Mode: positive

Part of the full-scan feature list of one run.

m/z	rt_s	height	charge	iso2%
101.010	919	3.6e1	-	-
540.552	919	3.0e1	-	-
566.572	919	2.6e1	-	-
140.965	919	2.6e1	-	-
494.810	919	2.2e1	-	-
506.476	919	1.5e1	-	-
274.906	919	1.0e1	-	-
523.513	919	1.0e1	-	-
590.575	919	2.1e1	-	-
158.964	919	1.9e1	-	-
302.902	919	1.6e1	-	-
154.968	919	1.5e1	-	-
427.317	919	6.7e0	-	-
131.535	919	6.1e0	-	-
156.992	920	2.2e1	-	-
605.593	920	1.1e1	-	-
550.533	920	3.6e1	-	-
606.589	920	3.0e1	-	-
244.890	920	2.4e1	-	-
256.919	920	2.0e1	-	-
660.655	920	1.8e1	-	-
354.926	920	1.7e1	-	-
313.273	921	2.4e1	-	-
167.990	921	1.7e1	-	-
535.504	921	1.3e1	-	-
547.509	921	1.3e1	-	-
587.544	921	9.1e0	-	-
215.886	921	8.1e0	-	-
479.455	921	7.1e0	-	-
453.791	921	3.1e1	-	-
550.543	921	2.7e1	-	-
536.510	921	2.6e1	-	-
494.473	921	1.9e1	-	-
650.664	921	1.9e1	-	-
651.647	921	1.2e1	-	-
389.831	921	4.1e0	-	-
114.016	922	2.9e1	-	-
554.565	922	2.6e1	-	-
146.991	922	1.8e1	-	-
313.908	922	1.6e1	-	-
